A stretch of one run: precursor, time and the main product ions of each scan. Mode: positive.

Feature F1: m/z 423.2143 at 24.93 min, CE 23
strong (>30%): 423.2136
medium (5-30%): 68.0854 89.0182 95.8570
weak (<5%): 84.1155 266.8724

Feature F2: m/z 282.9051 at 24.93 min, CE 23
strong (>30%): 90.9793 116.1030 257.2438

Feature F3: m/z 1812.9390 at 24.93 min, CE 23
strong (>30%): 188.0762 277.2500 373.4852 597.2969 688.3021 883.8244 1257.8451 1628.5212 1759.3690 1760.3969

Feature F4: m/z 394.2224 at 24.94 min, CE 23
strong (>30%): 66.0673 228.9598 301.7542

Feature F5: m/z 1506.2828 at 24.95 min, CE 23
strong (>30%): 160.8522 183.2059 228.9671 264.6219 428.2379 460.7627 738.3298 853.8421 1311.1018 1422.6757

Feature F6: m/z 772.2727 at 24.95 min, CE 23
strong (>30%): 123.9403 228.9811 246.7539 269.3266 313.9247 693.0037

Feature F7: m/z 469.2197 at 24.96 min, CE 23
strong (>30%): 228.9574 228.9720 469.2218
medium (5-30%): 81.0420 212.0322 328.8842 389.2921 391.2015 422.6652 460.9510

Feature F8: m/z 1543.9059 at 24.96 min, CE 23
strong (>30%): 202.0893 262.7632 262.8473 317.4156 412.2428 597.3245 629.7736 710.7785 1073.4365 1307.6774

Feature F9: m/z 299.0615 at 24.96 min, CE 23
strong (>30%): 78.1101 167.1960 202.0896 228.9627

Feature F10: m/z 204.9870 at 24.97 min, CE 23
strong (>30%): 204.9870
medium (5-30%): 88.9781 145.8922 157.2053 176.8925 202.0894

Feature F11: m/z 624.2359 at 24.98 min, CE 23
strong (>30%): 101.9309 193.1206 220.0722 307.1454 374.9254 396.8589 514.5656 541.5198 581.5432 605.9093

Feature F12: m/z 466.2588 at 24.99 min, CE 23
strong (>30%): 66.0873 67.9512 155.8598 157.0508 228.9670 296.9854

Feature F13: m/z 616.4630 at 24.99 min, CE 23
strong (>30%): 202.0896 298.8923 361.8763 454.7522 463.3953 478.0246

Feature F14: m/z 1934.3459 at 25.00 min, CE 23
strong (>30%): 163.5733 202.0894 228.9718 242.9383 706.7402 1923.1692
medium (5-30%): 150.8328 223.9540

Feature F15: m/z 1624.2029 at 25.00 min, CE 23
strong (>30%): 201.7897 228.9628 228.9749 278.3610 374.7110 983.3531

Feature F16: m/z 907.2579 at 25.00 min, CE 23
strong (>30%): 124.0158 164.9028 296.3154 352.7422 430.0902 521.5161 558.2351 566.2416 785.4733 838.4576

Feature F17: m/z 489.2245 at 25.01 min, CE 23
strong (>30%): 489.2245
medium (5-30%): 127.8883 210.8454 228.9615

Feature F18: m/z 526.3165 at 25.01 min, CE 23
strong (>30%): 88.9782 126.0558 228.9576 228.9696 340.9725 362.9504 373.0775

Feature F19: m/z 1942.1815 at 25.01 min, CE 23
strong (>30%): 228.9614 228.9768
medium (5-30%): 172.4148 217.7923 552.1703 765.5862

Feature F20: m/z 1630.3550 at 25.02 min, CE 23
strong (>30%): 152.5233 249.4094 273.4432 337.6919 351.9726 523.9286 530.2099 671.4852 928.3394 1602.4709

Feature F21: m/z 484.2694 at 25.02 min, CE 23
strong (>30%): 484.2757
medium (5-30%): 66.9201 101.0591 140.8948 155.0795 195.2313 211.0254 259.8727 274.7592 383.8455

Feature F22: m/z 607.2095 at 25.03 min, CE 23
strong (>30%): 80.9477 88.9783 103.9764 206.8401 236.8380 241.1007 599.3903

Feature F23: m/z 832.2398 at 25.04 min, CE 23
strong (>30%): 299.0615 355.0696
medium (5-30%): 107.9669 202.0893 221.0844 281.0507 359.0278 415.0366 429.0887 489.0556

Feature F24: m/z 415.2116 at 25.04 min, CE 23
strong (>30%): 67.9390 94.0798 120.8705 135.0023 175.8392 284.6926 350.2360

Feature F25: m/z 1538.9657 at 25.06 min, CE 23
strong (>30%): 202.0775
medium (5-30%): 174.5602 209.2789 288.5178 426.8166 816.7881 1215.5494

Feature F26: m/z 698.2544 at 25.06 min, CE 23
strong (>30%): 202.0777
medium (5-30%): 88.9782 155.0810 203.0816 276.8538 295.1038

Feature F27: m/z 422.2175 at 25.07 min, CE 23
strong (>30%): 202.0782
medium (5-30%): 76.9852 336.3914 360.8785

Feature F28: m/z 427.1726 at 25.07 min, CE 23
strong (>30%): 202.0781 427.1721
medium (5-30%): 77.9112 79.0941 172.0957 197.0368 246.0559 277.7941

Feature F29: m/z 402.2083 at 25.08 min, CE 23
strong (>30%): 202.0777
medium (5-30%): 71.9810 158.1686 197.8179 211.8299 228.9714

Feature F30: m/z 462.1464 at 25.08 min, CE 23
strong (>30%): 202.0779 228.9667
medium (5-30%): 90.8817 207.8008 230.9359 269.0655 370.8359 407.7107 445.7024 449.2216

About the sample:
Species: Homo sapiens
Instrument: Thermo Orbitrap Exploris 240
Sample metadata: treatment: HCMV infection (TB40/E-GFP); time: 72 hours post infection; strain: HFF-hTERT fibroblasts; material: cultured fibroblast cells; sample source: Primary human fibroblast cells (HFF)
Data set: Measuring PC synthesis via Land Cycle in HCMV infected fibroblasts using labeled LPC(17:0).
